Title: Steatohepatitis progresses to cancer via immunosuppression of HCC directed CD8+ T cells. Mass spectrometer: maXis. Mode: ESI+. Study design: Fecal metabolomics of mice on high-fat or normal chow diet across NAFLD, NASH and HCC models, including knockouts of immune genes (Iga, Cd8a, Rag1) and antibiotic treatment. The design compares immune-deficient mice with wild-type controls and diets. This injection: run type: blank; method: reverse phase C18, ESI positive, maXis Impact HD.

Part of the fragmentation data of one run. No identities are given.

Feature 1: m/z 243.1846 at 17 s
85.0615;3
99.9777;2
102.0757;3
102.0919;14
112.0528;4
115.0761;3
116.9692;2
123.1163;11
124.1221;3
126.0160;2
143.1008;2
145.0534;2
155.9721;3
159.9727;2
162.0855;3
167.9784;3
171.1165;3
173.9869;6
178.0033;2
181.0038;2
193.1427;29
202.0449;2
202.1035;7
203.1128;2
209.1300;4
215.0092;2
227.1993;2
243.1857;100

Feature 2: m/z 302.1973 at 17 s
85.0630;2
86.0699;2
102.0891;16
123.0806;3
123.1157;11
143.0910;10
145.0491;7
158.9991;3
160.0712;2
181.0588;2
193.1380;16
202.0671;3
202.1081;16
216.1213;11
217.0181;3
217.1281;2
222.0414;2
227.1405;3
233.0249;2
246.1345;3
250.1487;3
251.0405;2
257.1550;2
257.2455;2
275.9218;3
299.7015;4
300.2022;38
302.1989;100

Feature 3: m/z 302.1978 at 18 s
81.0701;6
99.0430;3
102.0913;20
123.1194;7
124.1198;3
128.1071;8
133.9899;4
147.1114;4
159.0657;3
163.0916;4
165.1003;4
177.9806;3
181.0600;3
193.1413;24
200.1521;5
202.1100;25
203.1134;7
216.1250;4
237.0333;3
243.0311;4
250.0661;3
250.1543;8
272.1660;6
277.0004;3
284.1831;5
300.1539;3
300.2007;42
302.1974;100

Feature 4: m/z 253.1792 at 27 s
81.0131;8
111.0811;5
112.0105;8
112.9926;11
131.0022;7
137.1315;13
152.9346;9
167.0296;9
169.0878;8
173.9880;11
177.9543;7
188.9826;13
203.0167;9
204.0344;7
204.9344;4
209.0519;15
219.2148;15
228.9261;10
230.0039;7
237.2188;9
239.1614;10
242.1597;11
247.0110;5
251.0173;16
253.1766;100

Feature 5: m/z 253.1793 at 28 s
87.0459;10
112.0284;28
143.0666;7
171.1392;13
182.9965;9
186.0163;6
196.1757;8
198.1156;5
205.9912;10
206.9993;10
208.1314;18
212.9838;8
225.0113;11
228.9776;7
229.0861;9
231.8803;8
233.2298;5
237.1863;8
239.0492;10
245.0658;10
251.2357;12
253.1801;100

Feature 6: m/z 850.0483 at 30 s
175.9880;4
299.9335;6
339.2211;5
439.4780;4
449.9690;4
451.9527;6
563.9635;10
675.9875;13
680.4767;4
681.3788;8
790.9724;4
807.7289;7
807.9099;9
807.9989;100
808.9961;10
810.0212;5
845.9611;5
850.0491;33

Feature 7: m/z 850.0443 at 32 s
212.9153;8
216.9590;5
238.9670;8
241.9614;4
247.9389;4
254.9662;5
307.6764;5
315.9478;4
319.9351;8
327.1703;4
357.9497;5
389.9428;5
429.9672;8
457.0062;5
460.9770;8
543.9546;11
563.9769;6
564.7994;9
564.8611;6
566.7134;5
652.4561;4
655.9773;10
675.8635;4
675.9695;13
676.9731;12
808.0040;100
809.0023;22
850.0391;38

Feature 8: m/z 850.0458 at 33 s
168.9145;9
228.9133;5
246.9222;5
276.9781;6
289.9435;6
321.2314;7
328.0647;7
359.9443;10
369.0053;6
429.9635;7
502.9375;7
536.5020;7
557.3764;6
564.5681;9
583.9734;5
593.4042;7
621.1654;6
635.0312;7
637.2272;5
655.1426;5
655.9502;6
675.9804;10
720.7487;6
785.3248;6
789.6589;6
807.9980;100
809.0061;23
850.0460;54

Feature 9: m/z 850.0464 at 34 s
205.0437;5
243.9707;10
245.9414;7
248.9176;5
266.0189;5
370.9701;4
425.3159;4
491.1606;4
521.9037;5
607.0222;5
644.8325;5
675.9756;4
694.0011;4
715.0995;4
808.0015;100
809.0104;23
850.0422;39

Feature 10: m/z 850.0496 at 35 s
155.9825;5
193.9881;5
215.2373;7
245.9372;4
388.1059;4
411.9427;5
460.9859;5
463.1581;6
465.4104;4
481.2378;6
509.9158;5
522.7328;5
523.9551;5
543.9706;10
586.8748;4
640.4200;5
655.9908;10
657.9875;5
675.9828;12
695.9817;6
731.0998;4
744.4402;6
758.1931;5
807.8722;7
808.0035;100
808.9875;19
850.0425;33

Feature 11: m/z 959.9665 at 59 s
177.0389;11
239.0903;9
321.9318;9
455.2128;8
475.9796;9
494.1797;15
547.7712;8
568.9692;12
592.0015;11
676.0099;7
677.5078;8
686.6871;8
708.1005;8
713.9371;7
729.9188;9
743.0284;11
752.5093;8
783.9588;8
789.9427;9
790.5624;10
825.8629;11
825.9365;10
847.9896;8
867.9531;8
898.9012;8
922.0337;9
957.9909;72
959.9787;100

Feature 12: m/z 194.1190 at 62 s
83.0500;8
83.0877;15
98.9756;11
116.9404;9
123.1116;7
130.9658;6
132.9571;11
134.9000;5
135.0104;5
147.0000;9
148.9762;13
152.9527;4
164.0602;7
164.9828;10
166.9843;8
169.9519;14
170.9693;12
171.9885;8
185.8859;7
194.1201;100

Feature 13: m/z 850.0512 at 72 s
340.9282;4
348.9696;6
394.8385;5
459.4502;5
520.6929;4
563.9716;6
583.9929;5
612.8448;5
624.1505;4
649.0750;5
655.9891;6
675.9961;6
768.0666;5
806.7078;4
807.9322;7
807.9982;100
808.9510;4
809.0059;12
850.0404;18

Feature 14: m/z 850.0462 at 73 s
153.9806;5
175.0391;9
181.9465;7
254.9561;4
296.9169;5
306.9366;6
327.9792;5
337.1982;5
396.9582;4
431.9392;6
471.9605;4
472.9573;6
501.9668;6
510.0161;4
564.1138;5
583.9833;5
635.9836;5
637.3687;4
655.9749;11
675.9801;22
787.0780;5
808.0032;100
808.9928;40
810.0009;5
821.4008;6
850.0413;44

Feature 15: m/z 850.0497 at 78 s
132.0250;5
175.9918;6
234.9475;6
235.9700;7
246.9208;6
259.9727;5
444.9613;7
509.1344;6
522.9007;6
543.9566;5
544.7562;6
563.9594;9
566.9505;7
567.9092;6
571.3215;7
598.8427;7
602.0341;8
655.9836;5
675.9926;14
693.9920;9
724.7722;10
766.8127;5
807.9240;5
807.9934;100
808.9521;6
809.0036;20
832.8287;6
850.0481;48

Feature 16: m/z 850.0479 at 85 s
175.0335;9
175.9870;14
185.9524;7
228.9087;11
232.9211;7
258.9620;8
290.9153;7
319.9348;10
363.0753;8
451.9508;15
485.9643;9
523.9595;14
541.9730;7
543.9557;13
548.3458;9
583.9742;7
585.2039;9
654.3420;11
655.9634;14
669.7953;12
675.0121;10
675.9713;47
693.9883;8
709.7212;7
757.3785;8
773.0996;9
808.0070;100
809.0024;29

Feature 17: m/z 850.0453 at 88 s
132.9889;11
299.9248;5
320.9281;5
411.9347;4
431.9427;5
452.9412;5
655.9892;5
675.9823;14
676.9935;11
677.9475;4
693.9814;7
755.8098;5
790.8979;4
807.9329;6
808.0007;100
808.9962;11
810.0234;6
810.9962;6
850.0533;21

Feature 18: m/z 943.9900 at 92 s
126.0257;6
321.0247;5
325.2329;6
337.9264;9
428.0220;11
477.9107;6
486.9705;6
491.0362;7
539.2111;7
572.7489;8
573.1437;5
609.1013;9
626.5236;5
666.7826;6
698.8815;7
700.3846;8
722.7942;7
777.9648;10
784.0349;9
805.5398;8
836.5372;9
838.7585;6
848.9785;5
892.7634;6
922.0128;7
925.6451;6
941.3062;8
943.9805;100

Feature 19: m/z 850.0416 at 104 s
175.0294;5
210.9164;6
224.1020;4
245.9402;5
321.9184;5
340.9308;6
431.9329;5
451.9480;6
458.8673;6
497.2084;4
506.8679;6
516.0562;4
522.1197;5
542.7234;4
558.3436;6
563.9628;6
570.2791;5
573.4230;6
609.1890;4
628.9055;6
655.9792;7
660.6528;5
662.7409;8
675.9867;11
808.0049;100
808.9959;16
809.0469;7
850.0374;32

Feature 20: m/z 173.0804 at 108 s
84.9601;5
97.0640;9
109.0994;7
111.1176;8
121.0090;9
125.9856;10
131.9521;8
132.0082;11
132.0271;9
139.1023;9
142.9656;8
143.9987;8
149.0051;12
150.0139;27
153.9796;8
154.9687;5
155.9655;8
157.1209;10
159.0027;8
162.0157;8
163.0069;8
166.9494;13
173.0796;100

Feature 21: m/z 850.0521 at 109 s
129.0567;8
132.9894;6
174.9978;6
175.9926;10
186.0777;5
204.9922;6
208.9691;5
245.9408;9
248.9250;6
287.9248;6
288.0081;7
317.9411;7
319.9394;7
376.9249;5
380.9753;5
400.0719;8
449.0531;7
482.9755;5
543.9688;7
547.4074;5
591.9835;7
649.2290;5
655.9818;5
680.9910;5
714.9816;6
749.9216;7
807.9999;100
809.0009;11

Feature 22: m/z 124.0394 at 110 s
113.9599;4
124.0405;100

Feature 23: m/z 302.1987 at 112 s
102.0900;30
103.0937;6
128.0694;5
128.1054;3
175.0324;4
240.9055;4
253.9648;6
259.9806;6
260.9564;7
262.8526;5
284.1760;5
286.9177;2
298.0946;4
300.1912;6
300.6898;3
302.1964;100

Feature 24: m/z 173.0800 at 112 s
84.9579;10
102.9648;12
110.9763;12
111.1173;10
114.0909;19
126.9715;11
127.1138;10
127.9641;7
131.9295;10
132.0054;14
132.0545;14
136.0459;17
139.0160;12
143.9958;7
149.0017;7
149.9434;33
150.0164;23
150.9688;9
165.1173;5
166.9751;14
167.0122;29
173.0814;100

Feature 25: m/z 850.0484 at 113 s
118.9682;4
157.0439;7
175.0402;8
176.0645;5
245.9302;5
319.9344;6
339.9271;5
411.9508;6
436.9266;6
458.1957;5
460.8448;5
462.9518;5
467.0474;8
511.9659;5
533.6021;6
559.4977;7
583.9142;6
623.4370;5
655.9611;5
675.9692;9
693.9744;6
756.9479;6
774.2539;5
806.7675;6
807.9996;100
808.1910;6
809.0126;19
850.0507;46

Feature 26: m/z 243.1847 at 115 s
81.0700;9
85.0633;10
99.0431;9
102.0924;15
123.1221;17
145.0530;9
159.9605;7
162.0810;8
173.1246;22
173.9871;11
190.0493;8
193.0329;10
193.1370;21
194.9840;10
202.1006;7
203.1112;7
215.0180;7
232.8763;9
232.8951;8
234.1595;13
236.9914;4
243.1851;100

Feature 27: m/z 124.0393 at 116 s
113.9623;4
124.0404;100

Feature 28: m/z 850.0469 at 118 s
139.0354;6
143.0838;5
175.9897;6
214.9074;6
225.9343;7
237.0446;5
247.9294;5
260.9613;9
290.1068;8
307.0803;5
349.9972;6
372.8904;5
384.0249;5
395.1077;7
409.9535;6
417.9804;5
418.8953;9
422.9975;5
543.9611;8
566.9371;8
593.1749;6
648.5423;10
649.2553;6
675.9736;21
807.9949;100
808.9473;6
809.0022;20
850.0404;25

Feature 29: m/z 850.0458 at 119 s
132.9986;6
221.9541;5
225.9705;5
240.9567;6
302.9748;6
319.9193;6
340.9100;11
390.0223;8
397.9874;8
411.0005;5
416.8879;6
451.9485;6
482.9835;6
522.9431;6
546.8324;7
619.9205;5
620.9885;7
652.4313;7
655.9589;11
676.0198;6
695.9808;6
699.3701;6
711.6994;6
783.5922;6
808.0009;100
808.9987;27
810.0095;5
850.0454;24

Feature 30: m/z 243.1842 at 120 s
81.0704;8
95.0874;8
102.0905;27
109.0989;5
123.1196;8
127.0995;5
145.0529;9
159.9705;6
165.1612;8
177.0092;7
177.9577;6
193.1338;6
200.9706;4
202.9287;4
218.9586;3
220.9979;5
224.0373;5
237.1116;6
241.1342;7
243.1853;100

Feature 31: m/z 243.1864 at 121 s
81.0704;4
84.0673;4
102.0903;28
151.0206;6
175.0354;5
177.9552;3
197.1316;7
198.9875;4
216.0365;5
218.9843;3
219.0220;5
222.0058;6
222.9804;4
233.0735;5
243.1856;100

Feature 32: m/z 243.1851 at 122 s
79.0531;8
97.0087;9
102.0891;8
115.9577;10
118.0653;8
123.1164;18
125.1256;8
128.1135;19
135.9480;7
140.9654;7
142.9881;10
143.0979;15
154.9976;7
167.9755;13
170.1106;22
181.1273;10
200.9625;8
201.0883;7
201.9945;7
211.0488;12
218.9849;12
227.1413;7
243.1859;100

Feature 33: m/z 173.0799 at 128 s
80.9269;8
100.0754;7
109.1013;8
124.0780;5
129.9924;6
141.9464;6
142.9831;6
145.0162;5
149.0054;5
150.0184;15
152.0565;4
155.9804;5
167.0107;19
170.0250;12
173.0786;100

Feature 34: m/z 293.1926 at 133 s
81.0705;6
102.0893;20
107.0907;10
123.1190;14
124.1216;10
145.0518;14
161.0796;6
171.1412;4
185.9726;3
193.1384;45
194.1352;12
202.1052;19
203.1031;7
206.1047;6
206.1462;8
211.9547;6
212.9640;6
228.1216;10
263.1690;7
267.8856;5
270.9881;14
277.1894;5
286.9678;7
291.1423;6
293.1926;100

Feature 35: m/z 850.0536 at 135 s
139.0894;10
175.0368;6
175.9892;7
182.9559;6
189.0407;6
229.9518;6
250.9083;7
283.0465;6
300.9903;8
346.2031;6
406.0064;6
423.0595;6
424.1365;6
449.0441;7
468.8993;8
500.9733;7
665.8708;10
670.3572;6
675.9897;24
676.9830;11
684.8325;8
725.9541;6
800.9205;6
807.9994;100
809.0013;23
811.0259;8
839.6243;9
850.0430;31

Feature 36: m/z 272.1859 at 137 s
101.0562;7
120.9866;5
123.1172;24
145.0531;10
173.9982;7
197.1766;4
224.0161;8
228.9440;5
229.0661;12
230.0750;4
237.0751;12
241.1555;13
246.9828;7
247.0870;6
250.0239;7
253.0430;11
272.1886;100

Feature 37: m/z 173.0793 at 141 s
87.0409;6
94.1083;7
131.0526;10
131.9311;5
131.9514;4
139.1187;8
144.0011;6
144.0224;6
150.0138;24
150.9721;19
155.9747;5
157.1199;7
162.9617;4
173.0786;100

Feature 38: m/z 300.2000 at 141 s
81.0671;11
113.0648;10
119.0501;13
123.1161;26
131.0000;10
142.0730;8
147.1033;16
151.1481;8
154.0842;13
159.0163;15
163.0218;12
164.0784;9
175.1342;12
178.9425;14
193.1396;29
202.1110;13
203.1086;9
205.0417;13
225.9676;12
226.0880;6
232.1115;9
240.2315;6
242.1412;9
258.2516;8
275.2624;11
282.1327;6
283.1581;10
300.2013;100

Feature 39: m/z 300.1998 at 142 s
82.9427;5
85.0625;7
85.0854;9
122.1060;5
123.0597;6
123.1182;6
140.0760;5
145.0483;5
149.0193;13
158.9883;7
168.1518;6
171.1276;16
186.0504;7
193.1006;9
193.1413;26
193.2169;6
202.1163;7
226.0210;7
229.0819;7
247.0888;9
250.1590;12
257.0957;6
258.1708;8
275.1204;6
275.2514;10
279.0752;11
283.2730;12
300.2036;100

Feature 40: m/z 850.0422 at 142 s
236.9564;8
247.9371;7
328.9666;12
335.1588;9
358.9354;7
409.9578;8
431.9544;11
442.0061;7
444.9072;7
451.9737;9
503.2659;8
516.9052;8
517.5880;8
538.7824;7
567.4178;8
655.6614;13
655.9614;12
659.2283;8
675.9670;9
693.9930;7
728.4230;9
738.2489;7
800.1886;8
808.0024;100
808.9812;8
809.0234;7
809.9884;9
850.0401;39

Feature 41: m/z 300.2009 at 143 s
102.0909;9
103.0768;4
112.1233;4
123.1187;15
124.1171;4
143.0934;4
145.0446;4
151.1121;5
159.0650;7
162.0355;4
162.0800;6
168.0276;5
171.1298;5
189.1624;4
193.1395;17
200.1322;4
202.1109;4
211.0666;6
216.1237;7
217.1286;7
234.1758;4
240.0187;6
250.0173;7
250.1591;11
257.2445;6
281.6972;4
298.1943;4
300.2008;100

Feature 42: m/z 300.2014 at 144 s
83.0822;2
85.0641;7
87.0785;2
102.0928;7
123.1166;5
124.0006;3
141.1452;2
143.0722;3
143.0948;20
143.1217;3
145.0539;2
159.0678;4
184.1354;3
184.1658;2
193.1417;21
202.1087;12
216.1281;6
227.1536;3
230.1398;2
241.0773;3
250.1570;8
259.0272;2
262.0969;3
272.1646;3
276.2660;2
285.2639;3
291.1886;2
300.2007;100

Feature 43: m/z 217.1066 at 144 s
97.1020;10
111.0458;10
128.9877;8
133.9312;5
149.0159;13
155.9789;7
160.0797;8
169.0088;8
175.0358;8
176.1028;9
177.0062;8
184.9915;9
195.0528;12
205.1753;10
217.1043;100

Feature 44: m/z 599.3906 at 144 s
129.1086;5
136.9846;5
159.0655;5
184.1691;11
185.1722;7
214.0708;6
216.1329;10
217.1220;5
225.0754;8
272.1742;5
288.9223;9
298.2031;15
299.2053;7
320.2041;10
362.2182;5
385.2777;12
391.4764;8
442.1169;5
442.9454;5
454.9335;8
490.0450;5
506.9055;9
523.6290;5
526.9681;6
556.0094;6
593.4510;5
596.2247;7
599.3926;100

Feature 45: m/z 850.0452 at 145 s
161.0217;13
234.9704;8
239.2099;7
247.0059;7
250.9098;7
298.9758;8
299.9299;14
321.0035;8
411.9523;11
413.2540;11
429.8052;7
451.9613;9
460.9709;8
543.9702;10
563.9749;8
663.9462;8
675.9774;13
676.9739;10
735.8588;8
741.4602;9
780.1901;7
807.9346;10
807.9999;100
808.0894;9
809.0023;45
831.2167;8
846.5799;8
850.0472;65

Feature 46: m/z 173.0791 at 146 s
97.0640;20
119.0010;7
121.0105;10
130.0631;8
131.9301;6
132.0023;25
134.0531;5
139.1119;8
142.9792;9
149.0067;9
150.0131;13
167.0131;9
173.0798;100

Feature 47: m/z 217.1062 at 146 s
97.0986;10
124.1174;7
149.0101;10
155.9710;8
157.0239;4
160.9842;6
167.0202;10
172.1135;14
173.0866;9
173.9936;14
186.0822;10
193.1376;16
193.9749;8
197.1204;9
199.1327;10
202.1413;9
206.1147;13
208.9542;8
217.1028;100

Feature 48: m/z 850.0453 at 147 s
167.9385;6
193.9643;9
219.8818;6
237.9541;8
264.9571;7
278.9550;8
381.1010;10
391.9356;6
420.8854;10
436.9950;7
442.1226;8
468.8582;10
471.9619;6
492.0956;6
529.0031;7
538.3313;7
543.9583;7
549.3378;9
571.0051;6
572.5545;9
573.0839;6
590.1791;10
628.0827;14
785.3121;8
806.6990;7
807.9976;100
809.0027;21
850.0469;31

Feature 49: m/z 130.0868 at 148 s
86.0937;10
89.9638;5
97.0076;11
108.9145;10
111.1161;8
112.0424;9
118.0320;11
127.0312;6
130.0885;100

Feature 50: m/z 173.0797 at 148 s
84.0427;6
84.9591;8
126.9700;7
131.9298;4
132.0043;11
133.9659;6
139.0178;7
148.0456;11
149.9451;17
150.0162;23
155.9727;6
157.1120;6
173.0819;100

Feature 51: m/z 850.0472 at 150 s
175.9870;6
198.0218;7
204.0964;8
205.0122;8
212.9159;5
230.9332;5
266.9402;6
267.9117;9
268.0426;10
282.0154;8
317.9468;6
321.2061;6
331.0663;7
414.1883;6
441.9963;7
461.9656;5
528.9314;6
543.9521;6
553.0184;8
563.9662;6
612.0045;6
651.3256;5
675.9800;27
761.4262;8
808.0026;100
808.9346;10
808.9953;16
850.0348;21
